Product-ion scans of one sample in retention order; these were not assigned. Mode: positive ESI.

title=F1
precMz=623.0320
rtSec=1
125.9912 4.72
269.9401 5.16
287.9462 4.90
289.9422 8.09
290.9269 5.96
291.9368 4.77
331.9529 11.83
333.9463 4.61
351.9602 7.58
373.9656 4.79
393.9700 23.72
395.9650 5.88
413.9774 15.77
415.9711 13.28
455.9854 21.27
457.9808 8.62
475.9947 27.01
477.9882 44.42
540.0052 100.00
541.0098 13.70
558.0186 34.07
623.0306 92.66

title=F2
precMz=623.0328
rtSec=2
125.9910 4.67
289.9411 6.41
331.9536 12.88
333.9503 5.28
351.9595 9.29
352.9428 5.98
353.9574 5.88
373.9675 4.45
393.9701 23.61
413.9770 15.03
415.9702 13.87
455.9866 21.58
457.9837 7.43
475.9944 23.85
477.9879 37.88
478.9889 4.98
539.8943 4.29
540.0068 100.00
541.0106 12.12
558.0173 32.85
559.0253 4.75
623.0311 85.07

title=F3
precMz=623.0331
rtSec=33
245.9365 5.29
269.9388 5.03
287.9470 5.68
289.9425 8.26
290.9288 5.57
291.9390 7.53
331.9545 12.61
333.9457 5.40
351.9605 10.39
353.9581 5.41
393.9699 23.91
395.9650 5.11
413.9747 15.29
415.9731 20.92
455.9845 18.47
457.9819 7.82
475.9937 26.58
477.9883 42.98
540.0065 100.00
541.0038 13.29
558.0180 35.24
623.0326 92.13

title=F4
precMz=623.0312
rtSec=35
125.9905 4.29
245.9368 4.25
269.9367 5.65
287.9440 5.07
289.9417 6.60
290.9247 5.04
291.9408 5.65
331.9545 12.50
351.9584 9.64
373.9651 6.47
393.9691 19.97
413.9773 12.04
415.9721 16.30
455.9873 20.31
457.9872 5.28
475.9955 23.00
477.9895 40.85
540.0069 100.00
541.0078 9.79
558.0192 33.66
559.0195 4.40
623.0322 91.45

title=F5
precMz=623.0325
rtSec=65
269.9382 5.24
287.9477 5.49
289.9409 7.66
329.9570 4.83
331.9539 12.97
333.9483 4.34
351.9587 10.01
353.9535 6.81
373.9586 4.47
393.9696 22.92
395.9653 5.76
413.9763 15.68
415.9702 14.10
455.9884 20.26
457.9840 7.59
475.9923 23.13
477.9896 39.84
478.9915 4.89
540.0059 100.00
541.0099 11.74
558.0184 34.52
623.0341 92.07

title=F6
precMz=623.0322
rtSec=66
289.9445 6.63
290.9297 4.32
291.9353 4.58
329.9578 5.02
331.9513 14.69
333.9467 5.02
351.9605 11.85
353.9570 4.96
373.9566 4.84
393.9692 21.74
395.9608 4.35
413.9753 19.65
415.9717 14.93
455.9879 22.57
457.9806 7.97
475.9933 22.95
477.9887 45.59
478.9878 4.74
540.0062 100.00
541.0052 11.60
558.0163 30.52
623.0314 80.98

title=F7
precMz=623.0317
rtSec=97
125.9913 4.91
287.9475 6.14
289.9423 6.69
290.9300 4.22
331.9549 14.81
333.9494 4.60
351.9583 8.89
353.9598 4.71
373.9619 4.54
393.9709 19.95
395.9626 4.33
413.9746 16.09
415.9725 13.90
455.9858 18.88
457.9879 6.02
475.9911 23.89
477.9892 39.00
478.9825 5.44
540.0049 100.00
541.0093 10.77
558.0154 33.85
623.0322 86.25

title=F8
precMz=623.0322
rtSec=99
125.9912 5.66
287.9468 7.46
289.9385 6.28
290.9297 6.48
329.9592 5.49
331.9555 12.88
333.9517 5.83
351.9616 10.58
373.9650 5.17
393.9696 23.83
413.9787 17.06
415.9695 14.31
455.9900 21.82
457.9812 8.34
475.9944 23.74
477.9880 41.98
478.9807 4.82
540.0054 100.00
541.0076 13.50
558.0176 33.30
559.0283 5.42
623.0322 93.04

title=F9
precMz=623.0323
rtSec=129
125.9904 5.29
269.9380 5.63
287.9465 6.16
289.9449 8.51
290.9333 5.48
331.9531 14.25
351.9590 10.07
353.9538 5.74
373.9634 7.07
393.9694 27.84
413.9796 19.83
415.9709 14.76
455.9861 21.64
457.9864 8.68
475.9940 26.23
477.9891 44.81
478.9876 6.98
540.0076 100.00
541.0117 13.65
558.0166 36.09
559.0260 5.67
623.0323 96.59

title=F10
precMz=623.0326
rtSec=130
287.9441 4.13
289.9425 8.81
290.9272 4.44
311.9440 3.85
329.9591 3.97
331.9535 12.50
351.9599 10.78
353.9569 6.21
373.9601 4.15
393.9702 23.92
395.9606 4.26
413.9768 14.02
415.9737 14.37
455.9861 19.46
457.9803 6.10
475.9941 23.59
477.9892 41.79
478.9849 6.00
540.0062 100.00
541.0112 13.34
558.0174 31.90
623.0327 83.65

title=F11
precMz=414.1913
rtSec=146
104.0874 5.65
104.1096 6.45
147.0769 5.22
161.1008 5.80
184.0206 5.29
184.0717 100.00
185.0183 6.16
185.0765 11.45
219.0664 5.15
331.2182 4.93
339.2205 16.24
371.2254 8.04

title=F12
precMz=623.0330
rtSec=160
125.9912 5.76
269.9343 4.51
289.9421 6.00
290.9327 4.44
291.9404 4.26
292.9246 4.23
331.9547 11.42
351.9598 8.46
353.9483 4.31
373.9665 5.33
393.9691 23.48
413.9759 15.84
415.9730 16.11
455.9880 19.55
457.9823 8.04
475.9936 20.42
477.9892 40.18
478.9871 6.08
540.0081 100.00
541.0118 14.00
558.0172 32.34
623.0323 92.64

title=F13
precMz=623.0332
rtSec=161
245.9406 5.06
287.9445 5.38
289.9442 8.47
290.9234 6.33
291.9415 4.41
331.9542 13.58
333.9518 4.70
351.9560 10.88
353.9524 5.18
373.9643 5.03
393.9713 23.89
413.9765 15.07
415.9735 14.44
455.9878 18.87
457.9763 5.36
475.9942 22.63
477.9861 38.04
478.9865 4.48
540.0070 100.00
541.0095 10.81
558.0170 29.17
623.0312 87.19

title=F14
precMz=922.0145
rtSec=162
219.1129 1.04
301.0714 12.49
301.1385 1.46
302.0630 1.34
359.1070 1.00
566.9552 1.25
604.9728 1.06
612.6030 1.09
677.9968 2.03
679.5636 1.00
735.1704 1.27
756.5694 1.22
756.9498 1.06
789.9727 1.46
790.9492 1.54
922.0172 100.00

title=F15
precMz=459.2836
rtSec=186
230.1387 2.17
232.1700 1.69
244.1681 4.10
320.2055 1.72
320.2390 2.98
322.2466 6.06
323.2540 2.49
338.2475 13.34
339.2519 4.08
340.2627 26.64
341.2711 6.88
366.2457 1.72
384.2497 3.88
387.2382 2.15
402.2616 4.46
423.2505 2.87
439.2623 2.69
440.2652 1.99
441.2728 16.99
442.2780 6.89
457.2673 15.58
459.2849 100.00

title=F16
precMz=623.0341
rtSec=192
125.9903 6.43
269.9394 5.26
287.9475 5.97
289.9417 6.99
291.9357 5.38
331.9533 14.61
351.9570 12.41
353.9552 7.16
371.9719 5.74
393.9703 26.14
395.9629 6.45
413.9728 17.89
415.9734 15.99
455.9870 21.99
457.9832 7.85
475.9934 26.27
477.9879 44.47
478.9780 5.99
540.0060 100.00
541.0037 12.13
558.0170 35.50
623.0342 90.75

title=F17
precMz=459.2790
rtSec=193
170.0905 5.52
171.1051 6.38
213.1479 6.92
244.1757 7.25
246.0868 5.99
266.1497 8.18
338.2289 19.30
338.2522 23.29
339.2509 12.18
340.2480 10.25
341.2392 5.99
341.2705 9.31
364.2211 7.52
382.2365 8.65
400.2393 6.79
439.1747 6.99
439.2596 59.42
440.2607 26.81
441.2861 11.38
442.2828 11.77
457.2689 100.00
459.2828 63.62

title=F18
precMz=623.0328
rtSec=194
287.9487 6.41
289.9415 6.31
290.9272 4.73
291.9379 4.76
331.9559 11.30
351.9545 7.95
353.9529 4.59
373.9628 5.02
391.9759 5.09
393.9712 26.40
395.9732 5.47
413.9747 18.00
415.9722 13.22
455.9887 18.54
457.9866 7.00
475.9946 24.73
477.9913 40.09
478.9945 4.74
540.0077 100.00
541.0098 12.47
558.0167 36.31
623.0312 94.41

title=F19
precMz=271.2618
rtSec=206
95.0844 6.39
104.0473 15.89
105.0459 7.35
105.0718 5.94
113.0737 4.98
124.9887 5.94
129.0740 5.20
148.0403 10.10
168.9530 7.28
188.1399 5.80
198.0912 100.00
199.0964 31.35
233.0782 6.84
245.0662 11.36
271.2599 11.07

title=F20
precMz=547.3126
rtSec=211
104.1056 18.36
124.9974 8.22
184.0741 100.00
185.0677 7.32
290.2121 18.90
291.2224 4.84
308.1951 5.73
308.2275 14.49
309.2130 4.87
364.1682 4.54
364.2480 27.05
365.2462 10.64
366.2517 3.02
488.2435 51.17
489.2339 14.49
490.2472 5.07
517.3233 3.65
529.3160 4.71

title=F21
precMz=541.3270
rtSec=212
111.0905 5.51
129.0977 5.01
163.1133 5.30
167.0257 9.17
168.1021 8.74
184.0529 5.87
184.0752 13.04
198.1074 5.44
215.1294 5.51
223.1551 8.09
225.9013 5.09
233.1412 7.67
240.0514 5.09
273.0722 5.30
292.0322 7.59
380.1280 5.44
479.2956 5.59
480.4722 6.23
505.2417 5.09
523.3033 6.16
539.2790 8.38
541.3226 100.00

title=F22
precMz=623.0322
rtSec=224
287.9520 5.22
289.9438 5.92
290.9294 4.25
311.9501 4.46
329.9613 4.22
331.9526 10.23
351.9571 8.52
353.9558 5.29
373.9650 4.45
393.9674 23.51
413.9781 12.99
415.9699 15.34
455.9854 18.08
457.9803 5.87
475.9945 19.72
477.9922 40.19
540.0062 100.00
541.0071 13.65
558.0140 35.95
559.0137 4.61
564.2997 5.74
623.0322 86.27

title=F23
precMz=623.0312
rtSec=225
245.9378 4.88
289.9425 9.57
290.9288 4.58
291.9406 5.35
311.9413 4.96
329.9564 4.89
331.9531 10.07
333.9536 4.46
351.9607 8.47
353.9528 6.01
393.9689 25.72
413.9784 12.03
415.9703 17.39
455.9847 17.70
457.9831 6.03
475.9946 24.28
477.9888 42.53
540.0055 100.00
541.0093 13.25
558.0178 33.40
559.0189 4.74
623.0314 89.07

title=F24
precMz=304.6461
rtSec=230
104.0891 7.63
104.1056 26.66
124.9939 15.78
184.0733 100.00
185.0707 11.73
189.0411 7.97
198.9642 9.08
215.0967 10.82
216.9803 33.84
228.9794 14.49
229.0644 11.88
240.0978 35.64
247.0860 33.62
251.0753 9.95
253.1089 6.95
254.9993 9.37
258.0380 7.58
259.1199 11.01
269.1031 18.93
287.1176 26.66
288.1239 9.61
292.1184 6.81

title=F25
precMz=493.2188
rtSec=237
125.0023 4.54
158.0804 8.69
159.0847 4.60
163.0542 13.34
164.0451 4.50
175.0508 100.00
176.0540 16.28
184.0718 33.37
209.0851 6.24
227.1485 6.95
239.1499 5.84
241.2064 4.90
299.1146 7.34
299.1763 58.98
300.1799 16.24
317.1146 5.55
317.1834 34.38
318.1843 8.44
337.2235 5.65
349.2437 5.15
380.2545 6.89
491.2639 6.20

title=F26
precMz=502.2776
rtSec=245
107.0832 2.35
135.1220 2.57
143.0643 2.42
207.1245 2.29
225.1722 4.53
227.1442 5.04
227.1772 2.38
233.0698 2.42
241.1967 2.38
251.1757 3.41
335.2415 3.71
351.2338 3.02
410.2826 2.45
427.2501 5.98
429.2433 3.29
484.2560 2.90
485.2031 2.66
486.2260 2.72
486.2859 6.88
487.2850 4.98
500.2592 7.73
502.2758 100.00

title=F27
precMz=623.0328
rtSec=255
269.9324 4.36
289.9437 9.41
290.9304 4.92
331.9530 12.13
351.9598 7.25
352.9404 3.97
373.9662 4.73
391.9664 4.07
393.9692 23.40
395.9611 4.37
413.9756 17.65
415.9665 14.94
455.9890 20.16
457.9867 6.34
475.9957 23.30
477.9913 37.48
478.9737 5.41
540.0067 100.00
541.0124 17.64
558.0148 30.97
559.0181 4.83
623.0343 92.81

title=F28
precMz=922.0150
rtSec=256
227.1130 2.85
227.1385 2.58
335.2371 21.36
353.2515 11.65
371.2372 4.30
410.2595 11.38
428.2135 3.77
428.2827 26.37
436.2534 2.53
437.2527 2.75
444.2618 4.26
446.1966 4.56
446.2890 47.58
447.2918 5.65
460.2670 3.30
462.2790 11.85
464.2949 13.87
486.1715 2.56
486.2786 8.18
502.2379 3.43
789.9972 6.20
922.0178 100.00

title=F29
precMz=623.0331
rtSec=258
125.9903 4.09
269.9378 5.56
289.9430 6.53
291.9420 4.43
329.9602 5.11
331.9548 8.79
351.9600 8.57
373.9621 4.13
393.9717 18.23
395.9680 4.20
413.9774 13.80
415.9711 12.97
455.9872 15.45
457.9852 6.96
475.9918 21.85
477.9890 40.11
478.9863 6.60
540.0063 99.33
541.0031 13.55
558.0161 31.22
559.0148 4.47
623.0312 100.00

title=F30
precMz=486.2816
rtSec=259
119.0807 4.93
158.1119 7.36
159.1139 7.24
173.1353 5.74
175.1144 6.73
175.1521 6.09
184.0751 7.42
189.1530 11.19
195.1165 4.93
199.1518 6.84
201.1653 6.61
216.1776 6.90
281.1265 5.33
304.1931 6.32
336.2199 6.61
387.2704 5.16
410.2338 5.16
411.2565 12.00
429.2704 7.82
484.2495 8.35
484.2706 11.36
486.2802 100.00

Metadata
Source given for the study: animalia
MS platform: maXis
Preparation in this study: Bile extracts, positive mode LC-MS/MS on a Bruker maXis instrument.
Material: bile
Method: positive mode LC-MS/MS, maXis
Data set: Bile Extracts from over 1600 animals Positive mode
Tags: Bile Acids, Animals, Bile Salts
